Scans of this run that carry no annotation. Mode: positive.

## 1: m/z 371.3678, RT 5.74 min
strong (>30%): 296.297 371.363
medium (5-30%): 297.302 298.300
weak (<5%): 155.146 213.951 227.215 256.181 281.944 290.894 296.348 299.338 301.919 331.031 346.200 349.024 352.284 355.211 361.042 369.230 369.340 369.867

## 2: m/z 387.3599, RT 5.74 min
strong (>30%): 296.296 387.359
medium (5-30%): 292.909 297.299 314.852 334.858 359.904 368.887 370.875 385.333
weak (<5%): 197.996 296.263 316.851 328.916 332.865 336.952 350.877 355.217 370.065 374.810 385.226 385.382

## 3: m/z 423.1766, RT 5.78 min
strong (>30%): 405.160 423.175
medium (5-30%): 240.988 277.002 295.019 299.116 351.133 352.129 369.133 387.148 406.166 407.166
weak (<5%): 105.070 222.977 223.034 245.986 305.177 378.011 387.653 393.004 403.145 420.183

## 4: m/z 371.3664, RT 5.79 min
strong (>30%): 296.294 371.363
medium (5-30%): 196.915 215.128 218.107 233.006 241.108 243.162 250.109 266.165 281.239 282.276 295.798 297.300 297.373 298.193 339.027 348.038 369.004
weak (<5%): 112.120 268.869 368.832

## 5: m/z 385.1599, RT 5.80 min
strong (>30%): 287.192 296.296 367.148 385.155
medium (5-30%): 225.155 243.164 259.152 261.180 269.175 279.190 288.191 305.200 349.135 351.013 368.148 369.153 378.018
weak (<5%): 296.230 311.170 312.290 316.873 367.402

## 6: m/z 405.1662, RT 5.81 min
strong (>30%): 369.138 405.163
medium (5-30%): 113.132 222.981 232.936 258.997 269.183 277.912 287.187 291.855 303.159 305.196 318.028 325.805 351.131 352.130 365.203 367.148 367.193 385.154 387.150 403.258

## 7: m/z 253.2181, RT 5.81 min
strong (>30%): 213.932 234.956 239.937 253.216
medium (5-30%): 109.101 143.115 180.082 182.092 203.912 217.195 218.040 219.211 220.877 232.935 235.023 235.944 243.921

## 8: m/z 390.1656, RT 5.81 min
strong (>30%): 287.187 349.395 367.146 368.147 385.156 388.360
medium (5-30%): 153.125 169.063 239.827 243.163 263.173 279.181 296.294 297.295 305.199 314.171 323.223 326.918 328.216 361.877 377.023 379.031

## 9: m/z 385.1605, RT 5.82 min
strong (>30%): 367.146 385.157
medium (5-30%): 239.131 241.146 259.157 261.177 279.185 287.190 296.292 297.301 305.199 306.212 349.140 368.878
weak (<5%): 215.895 225.156 243.167 269.176 281.897 288.190 368.146 374.019

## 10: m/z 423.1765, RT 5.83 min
strong (>30%): 405.160 423.173
medium (5-30%): 142.942 205.054 222.978 278.014 287.186 303.155 308.109 351.137 355.155 359.867 365.346 369.135 382.160 387.018 387.147 401.144 405.443 406.168 420.760 421.340

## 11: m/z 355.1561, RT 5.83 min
strong (>30%): 355.155
medium (5-30%): 142.936 276.090 282.281 300.899 305.248 306.902 318.877 331.042 334.913 335.173 336.878 345.706 347.916 353.174 353.246
weak (<5%): 123.114 327.930 333.297

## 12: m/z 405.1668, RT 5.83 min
strong (>30%): 205.074 241.939 264.009 287.189 305.206 367.145 369.134 385.152 387.155 388.147 388.895
medium (5-30%): 261.924 274.910 277.007 305.839 314.852 315.838 331.206 347.059 351.129 373.201 403.221

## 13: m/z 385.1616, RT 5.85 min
strong (>30%): 367.146 385.157
medium (5-30%): 241.150 243.161 262.177 263.171 270.919 287.192 289.204 290.144 305.201 306.198 312.287 329.890 337.891 341.014 349.134 368.155 368.880 374.206 383.210 383.266

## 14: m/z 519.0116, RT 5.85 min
strong (>30%): 263.913 342.352 361.859 486.134 499.097 499.491 507.452 507.504 517.343
medium (5-30%): 332.253 340.888 404.487 432.194 436.252 437.044 499.157 500.810 502.223 507.999 515.350 516.116 517.376

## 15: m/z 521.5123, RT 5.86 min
strong (>30%): 102.052 133.089 177.125 243.149 252.931 262.917 283.895 311.325 315.832 369.978 397.891 435.834 442.823 451.926 467.820 486.837 498.499 507.504 507.931 508.507 512.719 519.330

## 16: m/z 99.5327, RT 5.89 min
strong (>30%): 88.024
medium (5-30%): 79.017 97.031

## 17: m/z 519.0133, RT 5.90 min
strong (>30%): 483.576 499.255 507.497 517.338
medium (5-30%): 143.101 250.912 302.952 349.901 397.898 432.838 452.010 454.833 457.116 471.778 489.481 498.493 501.988 507.583 508.503 516.368 516.498 516.956

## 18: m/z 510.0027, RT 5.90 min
strong (>30%): 90.062 123.039 228.907 270.922 272.993 284.862 305.141 330.964 333.175 335.191 361.932 362.284 375.999 381.881 395.487 413.311 429.324 436.771 482.879 507.294 507.786 508.012

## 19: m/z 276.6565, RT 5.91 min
strong (>30%): 95.100 97.067 137.131 138.907 194.903 195.910 196.162 230.933 233.069 248.939 249.941 251.081 257.156 266.953 268.887 268.938 275.083 275.147
medium (5-30%): 171.036 195.070 196.139 209.153

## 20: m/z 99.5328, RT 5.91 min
strong (>30%): 79.017 88.022 97.030
medium (5-30%): 87.002 89.028 91.025

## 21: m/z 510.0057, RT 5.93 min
strong (>30%): 335.190 507.496
medium (5-30%): 143.108 230.925 246.954 304.840 319.239 323.370 329.877 353.205 394.053 405.460 441.489 464.323 470.907 498.500 502.953 504.314 507.315 508.001 508.300 508.500

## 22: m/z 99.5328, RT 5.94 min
strong (>30%): 88.024
medium (5-30%): 77.999 79.017 79.107 97.033

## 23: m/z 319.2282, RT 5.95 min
strong (>30%): 145.066 199.036 214.923 216.925 232.939 233.902 233.933 234.942 241.938 251.909 264.881 268.070 273.017 291.912 293.910 294.886 297.893 299.910 301.209 311.066 317.207
medium (5-30%): 300.927

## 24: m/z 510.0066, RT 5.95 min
strong (>30%): 175.985 293.145 321.930 323.127 382.867 389.853 433.937 475.465 498.496 507.493 507.820 508.503
medium (5-30%): 121.099 218.100 268.918 371.212 415.508 420.874 439.267 442.851 480.466 501.145

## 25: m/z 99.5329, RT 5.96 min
strong (>30%): 79.019 88.025 97.030
medium (5-30%): 91.027

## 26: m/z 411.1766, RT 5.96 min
strong (>30%): 243.160 261.175 279.184 287.190 331.213 349.226 393.162
medium (5-30%): 223.138 225.149 241.150 244.165 259.157 260.150 262.178 305.205 313.207 316.849 329.203 332.222 350.229 394.180 395.212

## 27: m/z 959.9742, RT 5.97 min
strong (>30%): 959.970
medium (5-30%): 109.105 182.078 268.079 411.164 482.764 503.729 641.112 712.655 824.543 840.112 864.195 889.710 896.724 903.631 906.411 910.038 941.108 943.079 948.993 955.616 957.635

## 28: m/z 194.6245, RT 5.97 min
strong (>30%): 156.970 166.995 176.982
medium (5-30%): 90.062 133.083 140.959 153.022 157.955 174.976
weak (<5%): 182.115

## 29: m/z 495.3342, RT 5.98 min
strong (>30%): 81.071 103.075 202.002 213.170 214.923 303.109 305.218 313.157 346.829 360.365 378.384 383.198 390.361 398.867 413.217 431.774 434.240 442.945 445.507 446.760 485.331 493.304

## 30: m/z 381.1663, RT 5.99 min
strong (>30%): 243.162 301.203 319.213 381.161
medium (5-30%): 147.115 159.063 171.102 172.941 190.949 192.883 223.138 225.183 230.979 251.928 261.173 279.182 297.243 299.243 326.914 337.231 363.145 369.883

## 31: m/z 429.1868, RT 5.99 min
strong (>30%): 241.145 331.215 393.160 411.171 412.179
medium (5-30%): 225.153 240.106 242.141 243.164 259.162 261.176 287.188 313.202 332.211 344.951 349.235 350.223 362.131 369.850 394.363 410.020 412.259

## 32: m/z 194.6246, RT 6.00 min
strong (>30%): 140.959 152.954 176.983 178.003
medium (5-30%): 175.995 186.116

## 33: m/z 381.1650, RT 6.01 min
strong (>30%): 301.202 319.216 381.162
medium (5-30%): 174.073 190.956 192.884 241.146 243.166 244.162 249.080 260.160 261.174 279.186 283.196 284.196 299.203 303.199 320.228 337.234 340.960 363.138 364.150

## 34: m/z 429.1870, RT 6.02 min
strong (>30%): 331.216 411.169 429.190
medium (5-30%): 154.946 181.052 231.102 243.162 269.257 279.082 283.349 289.204 297.125 301.211 305.214 306.938 343.032 349.237 360.284 393.157 393.186 406.681 412.180

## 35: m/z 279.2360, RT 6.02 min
strong (>30%): 83.084 93.067 130.040 211.954 219.211 223.159 233.915 238.887 243.892 249.938 252.911 260.931 268.948 270.929
medium (5-30%): 137.136 163.144 193.958 211.009

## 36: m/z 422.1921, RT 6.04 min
strong (>30%): 381.162 399.171
medium (5-30%): 98.094 99.119 230.896 247.090 261.175 279.184 281.174 299.844 301.208 303.195 315.162 319.214 337.236 363.150 374.213 381.116 382.228 387.201 406.345 417.183

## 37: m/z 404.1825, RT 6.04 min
strong (>30%): 283.268 301.206 377.001 381.164 382.176 399.174
medium (5-30%): 139.030 194.883 205.917 244.169 247.097 299.193 302.211 311.311 330.367 357.864 365.165 367.888 384.162 389.062 391.142 402.163

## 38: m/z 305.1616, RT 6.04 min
strong (>30%): 305.158
medium (5-30%): 167.096 179.181 212.244 249.884 262.916 264.135 271.931 286.169 288.997
weak (<5%): 184.939 302.228 303.300

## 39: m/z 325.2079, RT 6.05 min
strong (>30%): 85.103 169.194 235.078 236.141 290.918 298.903 308.939 323.189 323.224
medium (5-30%): 81.042 232.854 233.838 251.077 277.102 287.201 307.058 307.882 308.909
weak (<5%): 299.086

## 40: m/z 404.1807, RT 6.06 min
strong (>30%): 283.260 301.204 381.159 402.361
medium (5-30%): 199.066 225.152 241.953 243.163 261.169 266.964 284.262 285.266 312.317 319.215 320.236 340.872 354.858 369.893 383.229 386.195 399.171 401.175

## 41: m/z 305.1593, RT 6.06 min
strong (>30%): 305.158
medium (5-30%): 139.113 212.238 227.196 231.893 235.907 236.090 251.866 263.230 267.112 301.170
weak (<5%): 179.104 254.129

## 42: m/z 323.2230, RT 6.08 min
strong (>30%): 203.110 210.948 233.888 233.937 321.241
medium (5-30%): 152.941 173.129 207.052 233.066 255.886 266.951 275.131 285.180 302.894 305.229 314.114

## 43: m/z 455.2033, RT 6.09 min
strong (>30%): 437.189 455.209
medium (5-30%): 223.139 241.147 243.164 246.998 259.159 261.172 287.017 287.185 294.861 331.219 351.358 355.217 359.882 368.867 373.195 375.245 376.247 438.161 438.196 439.192

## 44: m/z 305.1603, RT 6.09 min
strong (>30%): 305.162
medium (5-30%): 161.137 222.891 244.909 248.954 260.911 282.935
weak (<5%): 244.198 259.978 303.182

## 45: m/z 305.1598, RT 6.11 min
strong (>30%): 305.159
medium (5-30%): 107.082 198.964 209.157 229.082 289.137 303.170
weak (<5%): 279.888

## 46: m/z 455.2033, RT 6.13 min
strong (>30%): 375.243 437.188 455.199
medium (5-30%): 161.020 223.139 225.159 243.162 259.161 261.175 269.180 269.207 279.186 287.194 305.192 331.212 357.229 362.727 373.201 438.192 439.193 453.011 453.320

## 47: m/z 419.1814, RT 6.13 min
strong (>30%): 341.265 419.178
medium (5-30%): 222.979 277.005 342.274 365.143 383.161 401.167
weak (<5%): 221.056 272.884 279.982 357.830 360.861 366.149 367.145 370.186 384.155 399.828 401.658 401.855 402.174 403.203

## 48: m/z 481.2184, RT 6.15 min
strong (>30%): 481.214
medium (5-30%): 261.174 331.215 375.240 401.257 419.267
weak (<5%): 223.139 225.156 243.161 244.170 251.081 259.138 262.173 269.180 287.186 288.194 305.200 313.207 357.226 375.023 420.274 452.206

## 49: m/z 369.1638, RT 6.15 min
strong (>30%): 190.955 351.154 369.163
medium (5-30%): 136.921 154.936 156.930 172.945 184.945 203.914 208.962 229.069 289.215 296.291 310.296 326.877 327.196 333.139 345.216 348.042 352.149 367.192 367.252

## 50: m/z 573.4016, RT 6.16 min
strong (>30%): 573.400
weak (<5%): 139.111 213.114 245.077 261.892 267.247 309.284 310.917 345.075 353.816 370.184 400.842 401.785 460.336 524.768 526.913 532.784 538.432 549.307 551.120 554.955 566.584

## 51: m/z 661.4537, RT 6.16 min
strong (>30%): 661.448
weak (<5%): 89.064 133.092 188.066 188.104 227.199 233.070 260.130 352.797 399.172 411.327 413.717 425.856 426.257 440.803 495.776 500.767 555.287 579.534 658.419 658.764 659.387

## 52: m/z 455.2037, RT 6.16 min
strong (>30%): 158.157 171.143 227.201 280.935 300.143 311.889 324.163 332.381 343.232 357.239 375.252 384.357 437.190 455.206
medium (5-30%): 215.076 280.150 281.893 333.848 336.885 360.891 377.211 404.344

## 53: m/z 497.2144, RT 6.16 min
strong (>30%): 497.208
medium (5-30%): 192.946 210.958 257.103 272.961 275.115 276.116 290.971 293.126 323.081 403.099 481.215
weak (<5%): 162.994 228.970 273.967 277.128 294.127 303.109 325.105 385.079 417.227 479.201

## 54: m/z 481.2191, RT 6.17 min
strong (>30%): 481.214
medium (5-30%): 261.176 331.215 375.241 401.256 419.268
weak (<5%): 225.154 241.147 243.164 251.077 279.182 287.189 288.191 292.912 293.128 305.205 332.215 349.226 357.231 402.257 421.269 479.203

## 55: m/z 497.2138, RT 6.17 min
strong (>30%): 497.209
medium (5-30%): 254.947 272.960 275.114 290.967 293.128 303.104 305.071 323.080
weak (<5%): 174.938 192.948 210.958 228.968 236.939 246.983 257.113 294.131 341.093 349.064 403.100 479.204 481.212

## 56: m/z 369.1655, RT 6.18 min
strong (>30%): 190.953 369.164
medium (5-30%): 97.064 127.093 154.937 156.937 161.033 172.951 208.960 272.844 278.099 278.341 289.176 289.217 296.292 321.118 332.848 333.148 335.692 349.165 351.149 367.300

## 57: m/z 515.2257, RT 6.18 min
strong (>30%): 293.131 497.209 515.222
medium (5-30%): 174.934 210.959 239.095 254.946 257.101 272.959 275.120 290.972 294.124 323.085 341.094 367.073 385.082 403.092 479.199 498.213 513.346
weak (<5%): 262.922 499.212

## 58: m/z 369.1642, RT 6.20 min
strong (>30%): 190.956 283.260 369.162
medium (5-30%): 136.925 154.935 194.915 245.084 271.236 278.922 280.251 280.930 292.819 298.302 317.166 321.112 322.879 333.139 337.882 360.360 360.912 367.134 367.267

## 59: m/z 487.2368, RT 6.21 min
strong (>30%): 407.341 487.230
medium (5-30%): 202.955 230.901 236.985 239.152 248.904 250.180 262.868 284.919 302.934 329.910 336.866 346.902 381.122 392.889 402.900 406.263 446.225 447.238 464.895 479.705

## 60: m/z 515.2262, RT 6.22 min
strong (>30%): 497.207 515.219
medium (5-30%): 144.981 210.956 228.968 239.095 257.108 272.964 275.113 290.967 293.130 305.076 321.124 323.084 385.085 403.094 461.187 479.200 498.212 499.211
weak (<5%): 174.939 227.200

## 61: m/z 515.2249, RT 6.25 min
strong (>30%): 497.208 515.220
medium (5-30%): 210.956 239.094 254.954 257.104 272.957 275.117 290.970 293.129 294.131 323.084 325.078 341.092 385.085 403.100 479.202 498.213 499.208
weak (<5%): 303.117 306.075 349.064

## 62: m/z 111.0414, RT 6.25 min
strong (>30%): 88.022 97.030 97.130

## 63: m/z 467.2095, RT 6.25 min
strong (>30%): 198.967 311.088 355.080 467.210
medium (5-30%): 229.109 251.088 312.091 318.341 329.111 331.115 332.838 352.011 356.078 359.214 385.209 385.281 428.852 465.341
weak (<5%): 163.151 428.876 447.880 451.324

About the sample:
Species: Homo sapiens
Instrument: maXis
Run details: material: facial skin swab; method: C18 reverse phase, ESI positive, maXis; clinical group: healthy; extract: ethanol-water 1:1
Data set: Shiseido skin samples
